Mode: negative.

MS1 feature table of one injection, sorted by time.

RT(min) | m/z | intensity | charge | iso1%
10.33 | 216.857 | 1.4e1 | - | -
10.33 | 206.980 | 9.1e0 | - | -
10.33 | 174.877 | 9.5e0 | - | -
10.33 | 265.150 | 7.1e0 | - | -
10.34 | 136.893 | 1.2e1 | - | -
10.34 | 218.867 | 7.1e0 | - | -
10.34 | 190.863 | 2.0e0 | - | -
10.35 | 206.980 | 9.1e0 | - | -
10.35 | 177.847 | 6.1e0 | - | -
10.35 | 165.860 | 5.1e0 | - | -
10.36 | 405.272 | 1.7e1 | 1 | 41
10.36 | 118.933 | 1.0e1 | - | -
10.36 | 101.938 | 8.1e0 | - | -
10.36 | 180.856 | 3.0e0 | - | -
10.37 | 179.839 | 5.1e0 | - | -
10.38 | 127.871 | 2.5e1 | - | -
10.38 | 249.155 | 1.9e1 | - | -
10.38 | 118.902 | 5.1e0 | - | -
10.38 | 141.932 | 4.1e0 | - | -
10.39 | 162.838 | 1.8e1 | - | -
10.39 | 172.872 | 9.1e0 | - | -
10.39 | 206.842 | 4.1e0 | - | -
10.39 | 104.923 | 3.1e0 | - | -
10.41 | 159.869 | 1.3e1 | - | -
10.41 | 187.984 | 7.8e0 | - | -
10.41 | 118.993 | 6.7e0 | - | -
10.42 | 339.205 | 1.2e1 | - | -
10.42 | 150.918 | 4.1e0 | - | -
10.43 | 154.899 | 3.0e0 | - | -
10.44 | 162.843 | 2.2e1 | - | -
10.44 | 418.982 | 1.3e1 | - | -
10.44 | 141.865 | 9.0e0 | - | -
10.44 | 378.753 | 3.0e0 | - | -
10.44 | 105.940 | 2.0e0 | - | -
10.44 | 195.814 | 2.2e1 | - | -
10.44 | 168.843 | 1.4e1 | - | -
10.44 | 151.881 | 8.1e0 | - | -
10.45 | 102.949 | 2.9e1 | - | -
10.45 | 197.815 | 2.8e1 | - | -
10.45 | 209.845 | 7.1e0 | - | -
10.47 | 169.897 | 5.1e0 | - | -
10.48 | 103.924 | 1.6e1 | - | -
10.48 | 165.902 | 3.0e0 | - | -
10.49 | 136.894 | 1.2e1 | - | -
10.50 | 137.012 | 3.6e1 | - | -
10.50 | 160.851 | 2.9e1 | - | -
10.50 | 179.844 | 6.1e0 | - | -
10.51 | 117.929 | 2.8e1 | - | -
10.51 | 168.839 | 1.2e1 | - | -
10.51 | 168.987 | 3.0e0 | - | -
10.52 | 183.849 | 4.1e0 | - | -
10.53 | 161.865 | 1.7e1 | - | -
10.53 | 157.866 | 7.1e0 | - | -
10.53 | 485.283 | 7.1e0 | - | -
10.54 | 137.010 | 3.6e1 | - | -
10.54 | 112.986 | 7.1e0 | - | -
10.55 | 134.899 | 2.2e1 | - | -
10.55 | 161.872 | 1.6e1 | - | -
10.55 | 173.876 | 1.4e1 | - | -
10.55 | 118.996 | 1.4e1 | - | -
10.55 | 134.993 | 9.6e0 | - | -
10.55 | 182.866 | 4.1e0 | - | -
10.55 | 201.804 | 3.0e0 | - | -
10.56 | 170.840 | 2.1e1 | - | -
10.56 | 206.976 | 1.6e1 | - | -
10.56 | 162.985 | 1.2e1 | - | -
10.56 | 198.863 | 6.1e0 | - | -
10.57 | 249.159 | 1.8e1 | - | -
10.57 | 217.872 | 7.1e0 | - | -
10.58 | 144.919 | 1.1e1 | - | -
10.58 | 129.873 | 6.1e0 | - | -
10.58 | 151.881 | 6.1e0 | - | -
10.58 | 169.895 | 4.4e0 | - | -
10.59 | 102.952 | 1.7e1 | - | -
10.59 | 208.837 | 4.1e0 | - | -
10.60 | 103.924 | 1.1e1 | - | -
10.60 | 118.014 | 4.1e0 | - | -
10.60 | 176.828 | 5.1e0 | - | -
10.61 | 118.935 | 1.2e1 | - | -
10.61 | 187.983 | 7.1e0 | - | -
10.63 | 249.155 | 8.1e0 | - | -
10.64 | 206.982 | 1.8e1 | - | -
10.64 | 183.019 | 1.1e1 | - | -
10.65 | 134.896 | 2.5e1 | - | -
10.66 | 180.873 | 6.3e0 | - | -
10.67 | 160.843 | 2.3e1 | - | -
10.67 | 146.936 | 1.4e1 | - | -
10.68 | 172.834 | 2.0e1 | - | -
10.68 | 199.809 | 1.8e1 | - | -
10.69 | 127.873 | 3.2e1 | - | -
10.69 | 118.993 | 9.1e0 | - | -
10.69 | 155.867 | 6.7e0 | - | -
10.70 | 128.928 | 6.8e0 | - | -
10.71 | 195.819 | 3.0e1 | - | -
10.71 | 117.932 | 2.4e1 | - | -
10.71 | 102.951 | 1.9e1 | - | -
10.71 | 114.935 | 1.3e1 | - | -
10.71 | 207.839 | 7.1e0 | - | -
10.71 | 197.812 | 3.1e1 | - | -
10.71 | 135.903 | 9.9e0 | - | -
10.71 | 197.860 | 7.1e0 | - | -
10.72 | 112.988 | 1.1e1 | - | -
10.73 | 206.974 | 1.6e1 | - | -
10.74 | 162.982 | 1.1e1 | - | -
10.75 | 179.846 | 8.7e0 | - | -
10.75 | 118.933 | 8.1e0 | - | -
10.76 | 125.930 | 2.3e1 | - | -
10.76 | 130.886 | 3.0e0 | - | -
10.76 | 101.943 | 6.9e0 | - | -
10.76 | 168.992 | 3.0e0 | - | -
10.77 | 125.934 | 1.2e1 | - | -
10.79 | 265.150 | 1.9e1 | - | -
10.79 | 183.021 | 1.2e1 | - | -
10.79 | 145.930 | 9.7e0 | - | -
10.81 | 135.904 | 8.1e0 | - | -
10.82 | 195.815 | 2.8e1 | - | -
10.83 | 170.836 | 2.2e1 | - | -
10.83 | 265.159 | 1.8e1 | - | -
10.84 | 172.830 | 1.5e1 | - | -
10.84 | 136.897 | 1.3e1 | - | -
10.84 | 103.919 | 1.0e1 | - | -
10.85 | 118.992 | 1.3e1 | - | -
10.85 | 162.986 | 1.1e1 | - | -
10.85 | 129.871 | 7.1e0 | - | -
10.86 | 178.981 | 1.2e1 | - | -
10.87 | 117.930 | 3.0e1 | - | -
10.87 | 168.837 | 1.7e1 | - | -
10.87 | 207.845 | 1.7e1 | - | -
10.88 | 183.016 | 1.8e1 | - | -
10.88 | 177.851 | 7.1e0 | - | -
10.89 | 197.810 | 2.7e1 | - | -
10.89 | 143.862 | 4.4e0 | - | -
10.91 | 114.939 | 1.2e1 | - | -
10.93 | 136.891 | 1.5e1 | - | -
10.93 | 101.934 | 7.2e0 | - | -
10.93 | 195.816 | 1.9e1 | - | -
10.93 | 103.926 | 1.1e1 | - | -
10.94 | 145.929 | 1.0e1 | - | -
10.94 | 190.926 | 6.1e0 | - | -
10.95 | 100.933 | 3.3e1 | - | -
10.95 | 102.951 | 2.2e1 | - | -
10.95 | 146.939 | 1.6e1 | - | -
10.95 | 209.834 | 8.1e0 | - | -
10.96 | 158.853 | 2.5e0 | - | -
10.97 | 134.902 | 1.8e1 | - | -
10.97 | 122.901 | 6.1e0 | - | -
10.98 | 125.930 | 1.2e1 | - | -
10.99 | 141.872 | 1.3e1 | - | -
11.00 | 103.921 | 1.0e1 | - | -
11.01 | 162.843 | 2.9e1 | - | -
11.01 | 162.986 | 1.6e1 | - | -
11.01 | 134.990 | 1.3e1 | - | -
11.02 | 199.858 | 1.6e1 | - | -
11.02 | 123.898 | 4.1e0 | - | -
11.03 | 170.832 | 1.6e1 | - | -
11.03 | 288.777 | 4.1e0 | - | -
11.04 | 164.843 | 9.1e0 | - | -
11.04 | 272.792 | 1.2e1 | - | -
11.05 | 174.874 | 1.3e1 | - | -
11.05 | 183.018 | 1.0e1 | - | -
11.05 | 118.936 | 9.2e0 | - | -
11.05 | 186.850 | 4.6e0 | - | -
11.06 | 265.153 | 2.0e1 | - | -
11.06 | 127.873 | 2.0e1 | - | -
11.06 | 217.855 | 6.9e0 | - | -
11.07 | 206.971 | 1.4e1 | - | -
11.07 | 114.939 | 1.2e1 | - | -
11.08 | 162.993 | 8.1e0 | - | -
11.08 | 180.863 | 7.1e0 | - | -
11.09 | 195.813 | 2.8e1 | - | -
11.09 | 161.867 | 1.9e1 | - | -
11.09 | 146.944 | 1.5e1 | - | -
11.10 | 118.928 | 8.9e0 | - | -
11.12 | 199.804 | 1.6e1 | - | -
11.12 | 134.995 | 9.1e0 | - | -
11.13 | 114.936 | 1.4e1 | - | -
11.13 | 187.846 | 7.7e0 | - | -
11.13 | 138.872 | 3.0e0 | - | -
11.14 | 197.811 | 3.0e1 | - | -
11.15 | 206.976 | 1.5e1 | - | -
11.15 | 125.933 | 1.0e1 | - | -
11.15 | 206.842 | 9.0e0 | - | -
11.15 | 465.324 | 4.1e0 | - | -
11.16 | 112.985 | 1.4e1 | - | -
11.16 | 188.859 | 7.1e0 | - | -
11.16 | 325.188 | 6.1e0 | - | -
11.17 | 114.942 | 1.0e1 | - | -
11.18 | 137.013 | 3.3e1 | - | -
11.18 | 162.841 | 2.6e1 | - | -
11.18 | 143.864 | 7.1e0 | - | -
11.19 | 485.300 | 9.1e0 | - | -
11.20 | 127.873 | 2.6e1 | - | -
11.20 | 174.832 | 1.3e1 | - | -
11.20 | 141.866 | 9.1e0 | - | -
11.21 | 164.835 | 1.2e1 | - | -
11.21 | 151.885 | 9.5e0 | - | -
11.22 | 134.897 | 3.0e1 | - | -
11.22 | 200.870 | 7.1e0 | - | -
11.22 | 201.811 | 4.1e0 | - | -
11.23 | 160.846 | 2.9e1 | - | -
11.23 | 172.826 | 2.1e1 | - | -
11.24 | 199.809 | 1.6e1 | - | -
11.24 | 134.991 | 8.7e0 | - | -
11.25 | 168.843 | 1.5e1 | - | -
11.25 | 217.859 | 7.1e0 | - | -
11.25 | 151.881 | 6.3e0 | - | -
11.26 | 162.986 | 1.4e1 | - | -
11.26 | 136.895 | 1.2e1 | - | -
11.26 | 103.921 | 9.0e0 | - | -
11.26 | 162.841 | 3.0e1 | - | -
11.27 | 195.815 | 2.6e1 | - | -
11.27 | 405.273 | 1.7e1 | - | -
11.27 | 205.843 | 8.1e0 | - | -
11.28 | 114.937 | 1.8e1 | - | -
11.28 | 141.871 | 1.2e1 | - | -
11.29 | 170.838 | 2.1e1 | - | -
11.29 | 178.980 | 1.3e1 | - | -
11.29 | 118.931 | 1.0e1 | - | -
11.29 | 101.938 | 1.0e1 | - | -
11.29 | 200.854 | 7.1e0 | - | -
11.29 | 190.920 | 5.1e0 | - | -
11.30 | 199.812 | 2.0e1 | - | -
11.30 | 339.211 | 1.2e1 | - | -
11.32 | 137.010 | 3.7e1 | - | -
11.33 | 297.162 | 2.2e1 | - | -
11.33 | 127.870 | 1.9e1 | - | -
11.34 | 103.927 | 1.2e1 | - | -
11.34 | 136.893 | 1.0e1 | - | -
11.35 | 197.812 | 2.8e1 | - | -
11.35 | 174.834 | 9.1e0 | - | -
11.36 | 177.853 | 9.8e0 | - | -
11.37 | 170.834 | 2.2e1 | - | -
11.37 | 134.989 | 8.1e0 | - | -
11.37 | 153.880 | 5.1e0 | - | -
11.38 | 137.013 | 2.9e1 | - | -
11.38 | 102.952 | 2.6e1 | - | -
11.38 | 144.930 | 9.1e0 | - | -
11.39 | 100.932 | 3.4e1 | - | -
11.39 | 134.895 | 2.4e1 | - | -
11.41 | 117.928 | 3.2e1 | - | -
11.41 | 266.153 | 1.1e1 | - | -
11.41 | 190.850 | 4.1e0 | - | -
11.42 | 137.009 | 3.1e1 | - | -
11.42 | 168.837 | 1.3e1 | - | -
11.42 | 118.994 | 7.1e0 | - | -
11.42 | 143.868 | 1.3e1 | - | -
11.42 | 114.939 | 1.1e1 | - | -
11.42 | 144.923 | 7.1e0 | - | -
11.43 | 199.812 | 1.8e1 | - | -
11.45 | 216.862 | 1.4e1 | - | -
11.45 | 125.926 | 1.4e1 | - | -
11.45 | 165.861 | 8.9e0 | - | -
11.45 | 123.909 | 6.9e0 | - | -
11.46 | 102.952 | 1.9e1 | - | -
11.46 | 174.834 | 1.1e1 | - | -
11.46 | 188.902 | 5.1e0 | - | -
11.47 | 197.815 | 2.9e1 | - | -
11.48 | 160.844 | 3.8e1 | - | -
11.48 | 297.148 | 2.0e1 | - | -
11.48 | 208.826 | 8.1e0 | - | -
11.49 | 141.871 | 1.1e1 | - | -
11.49 | 103.923 | 1.0e1 | - | -
11.49 | 200.854 | 5.1e0 | - | -
11.51 | 170.833 | 2.1e1 | - | -
11.52 | 125.875 | 3.3e1 | - | -
11.53 | 134.995 | 8.1e0 | - | -
11.54 | 134.900 | 2.1e1 | - | -
11.56 | 157.866 | 7.1e0 | - | -
11.56 | 201.809 | 5.1e0 | - | -
11.57 | 162.847 | 2.3e1 | - | -
11.57 | 485.287 | 1.1e1 | - | -
11.58 | 206.979 | 1.4e1 | - | -
11.58 | 146.941 | 1.3e1 | - | -
11.58 | 217.873 | 5.1e0 | - | -
11.58 | 113.927 | 4.1e0 | - | -
11.59 | 102.947 | 2.0e1 | - | -
11.59 | 134.990 | 1.0e1 | - | -
11.59 | 183.016 | 1.3e1 | - | -
11.60 | 174.834 | 8.1e0 | - | -
11.60 | 103.926 | 8.1e0 | - | -
11.61 | 162.984 | 1.1e1 | - | -
11.61 | 153.873 | 9.1e0 | - | -
11.61 | 266.151 | 9.1e0 | - | -
11.61 | 122.892 | 4.1e0 | - | -
11.62 | 170.837 | 2.1e1 | - | -
11.62 | 146.937 | 9.1e0 | - | -
11.63 | 195.817 | 3.0e1 | - | -
11.63 | 123.900 | 4.1e0 | - | -
11.64 | 114.936 | 1.3e1 | - | -
11.64 | 177.853 | 7.1e0 | - | -
11.64 | 150.912 | 5.1e0 | - | -
11.65 | 297.162 | 2.1e1 | - | -
11.65 | 173.877 | 9.8e0 | - | -
11.65 | 145.931 | 9.1e0 | - | -
11.65 | 178.979 | 8.8e0 | - | -
11.65 | 217.864 | 7.4e0 | - | -
11.65 | 118.903 | 6.1e0 | - | -
11.67 | 157.866 | 9.1e0 | - | -
11.67 | 112.981 | 7.3e0 | - | -
11.67 | 229.025 | 4.1e0 | - | -
11.68 | 100.934 | 3.2e1 | - | -
11.68 | 208.829 | 1.1e1 | - | -
11.68 | 174.833 | 1.0e1 | - | -
11.68 | 199.855 | 1.0e1 | - | -
11.69 | 160.843 | 2.3e1 | - | -
11.70 | 102.949 | 2.1e1 | - | -
11.70 | 168.835 | 1.3e1 | - | -
11.70 | 141.870 | 1.0e1 | - | -
11.70 | 162.842 | 2.3e1 | - | -
11.70 | 172.867 | 1.2e1 | - | -
11.70 | 125.932 | 1.2e1 | - | -
11.70 | 143.873 | 1.1e1 | - | -
11.71 | 101.943 | 1.2e1 | - | -
11.72 | 311.176 | 1.0e1 | - | -
11.72 | 112.984 | 8.1e0 | - | -
11.72 | 129.866 | 3.1e0 | - | -
11.74 | 179.849 | 6.5e0 | - | -
11.75 | 102.952 | 2.0e1 | - | -
11.75 | 119.922 | 4.0e0 | - | -
11.75 | 206.972 | 1.3e1 | - | -
11.76 | 195.813 | 2.1e1 | - | -
11.76 | 114.940 | 1.2e1 | - | -
11.76 | 183.014 | 1.1e1 | - | -
11.78 | 144.919 | 1.4e1 | - | -
11.78 | 157.863 | 6.1e0 | - | -
11.79 | 172.835 | 2.2e1 | - | -
11.79 | 136.891 | 1.1e1 | - | -
11.79 | 146.940 | 7.8e0 | - | -
11.79 | 151.876 | 6.1e0 | - | -
11.80 | 180.863 | 7.1e0 | - | -
11.80 | 741.504 | 6.1e0 | - | -
11.81 | 102.949 | 2.1e1 | - | -
11.81 | 159.870 | 1.3e1 | - | -
11.81 | 183.019 | 1.2e1 | - | -
11.81 | 103.924 | 1.2e1 | - | -
11.81 | 153.868 | 7.7e0 | - | -
11.81 | 144.928 | 7.1e0 | - | -
11.82 | 122.902 | 7.1e0 | - | -
11.82 | 120.903 | 5.1e0 | - | -
11.83 | 117.929 | 3.5e1 | - | -
11.84 | 197.813 | 3.5e1 | - | -
11.84 | 266.155 | 1.2e1 | - | -
11.84 | 135.898 | 1.0e1 | - | -
11.84 | 177.849 | 8.1e0 | - | -
11.85 | 160.844 | 2.1e1 | - | -
11.85 | 168.840 | 1.8e1 | - | -
11.85 | 118.905 | 1.0e1 | - | -
11.85 | 216.841 | 3.3e0 | - | -
11.86 | 102.952 | 2.2e1 | - | -
11.86 | 297.160 | 9.1e0 | - | -
11.86 | 100.932 | 3.2e1 | - | -
11.86 | 206.979 | 1.2e1 | - | -
11.87 | 162.987 | 9.1e0 | - | -
11.87 | 146.938 | 7.1e0 | - | -
11.88 | 170.838 | 2.7e1 | - | -
11.88 | 112.988 | 7.1e0 | - | -
11.88 | 126.933 | 5.1e0 | - | -
11.89 | 170.842 | 2.2e1 | - | -
11.90 | 136.896 | 1.3e1 | - | -
11.91 | 137.011 | 3.2e1 | - | -
11.92 | 163.872 | 9.2e0 | - | -
11.92 | 325.184 | 6.1e0 | - | -
11.93 | 100.936 | 2.8e1 | - | -
11.93 | 117.932 | 2.5e1 | - | -
11.94 | 114.948 | 1.0e1 | - | -
11.94 | 118.933 | 6.1e0 | - | -
11.94 | 129.873 | 5.5e0 | - | -
11.95 | 197.811 | 3.3e1 | - | -
11.95 | 172.835 | 2.0e1 | - | -
11.95 | 187.855 | 6.1e0 | - | -
11.96 | 160.844 | 2.4e1 | - | -
11.96 | 117.927 | 2.3e1 | - | -
11.96 | 183.019 | 1.0e1 | - | -
11.96 | 406.271 | 6.1e0 | - | -
11.97 | 159.867 | 1.3e1 | - | -
11.97 | 199.856 | 1.1e1 | - | -
11.97 | 101.934 | 9.1e0 | - | -
11.97 | 297.153 | 9.1e0 | - | -
11.97 | 188.847 | 5.1e0 | - | -
11.98 | 144.928 | 9.0e0 | - | -
12.00 | 162.840 | 2.4e1 | - | -
12.00 | 199.814 | 2.0e1 | - | -
12.00 | 102.946 | 1.9e1 | - | -
12.01 | 137.013 | 3.0e1 | - | -
12.01 | 405.275 | 2.5e1 | - | -
12.01 | 265.157 | 1.6e1 | - | -
12.01 | 178.978 | 9.8e0 | - | -
12.02 | 141.871 | 1.1e1 | - | -
12.02 | 163.860 | 1.3e1 | - | -
12.03 | 136.893 | 1.6e1 | - | -
12.03 | 146.942 | 8.1e0 | - | -
12.05 | 114.939 | 1.4e1 | - | -
12.05 | 189.858 | 9.5e0 | - | -
12.05 | 103.922 | 9.1e0 | - | -
12.06 | 743.495 | 6.1e0 | - | -
12.07 | 168.839 | 1.9e1 | - | -
12.08 | 162.987 | 1.3e1 | - | -
12.08 | 143.868 | 8.1e0 | - | -
12.08 | 137.008 | 2.6e1 | - | -
12.09 | 160.847 | 2.6e1 | - | -
